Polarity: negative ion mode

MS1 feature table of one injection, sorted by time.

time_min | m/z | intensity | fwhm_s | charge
16.19 | 134.896 | 2.2e1 | 45 | -
16.19 | 159.893 | 8.1e0 | 7 | -
16.21 | 172.960 | 5.1e0 | 10 | -
16.22 | 789.201 | 1.0e1 | 8 | -
16.22 | 132.993 | 6.1e0 | 11 | -
16.26 | 927.250 | 1.3e1 | 11 | -
16.26 | 637.166 | 1.0e1 | 5 | -
16.26 | 743.443 | 9.8e0 | 5 | -
16.27 | 236.820 | 1.0e1 | 12 | -
16.27 | 123.905 | 7.1e0 | 6 | -
16.29 | 199.855 | 2.2e1 | 16 | -
16.31 | 325.193 | 1.5e1 | 8 | -
16.31 | 117.018 | 5.1e0 | 8 | -
16.31 | 117.094 | 4.1e0 | 11 | -
16.32 | 144.925 | 2.2e1 | 56 | -
16.32 | 184.864 | 1.3e1 | 6 | -
16.32 | 102.936 | 1.3e1 | 19 | -
16.34 | 125.929 | 8.1e0 | 8 | -
16.39 | 222.845 | 1.1e1 | 10 | -
16.41 | 216.853 | 1.8e1 | 4 | -
16.41 | 283.786 | 8.1e0 | 8 | -
16.41 | 154.947 | 6.1e0 | 14 | -
16.44 | 169.881 | 9.1e0 | 14 | -
16.46 | 132.925 | 1.5e1 | 12 | -
16.46 | 383.715 | 1.3e1 | 17 | -
16.46 | 159.892 | 5.1e0 | 10 | -
16.48 | 101.059 | 5.1e0 | 14 | -
16.48 | 309.189 | 4.1e0 | 11 | -
16.49 | 171.106 | 3.0e0 | 7 | -
16.49 | 116.367 | 3.0e0 | 9 | -
16.51 | 713.185 | 1.7e1 | 12 | -
16.51 | 184.869 | 1.0e1 | 19 | -
16.51 | 168.995 | 7.1e0 | 8 | -
16.53 | 116.853 | 5.6e0 | 10 | -
16.55 | 268.992 | 4.1e0 | 9 | -
16.55 | 217.854 | 3.0e0 | 6 | -
16.56 | 325.189 | 1.5e1 | 12 | -
16.56 | 202.868 | 7.7e0 | 10 | -
16.56 | 716.198 | 5.1e0 | 7 | -
16.56 | 116.444 | 3.0e0 | 10 | -
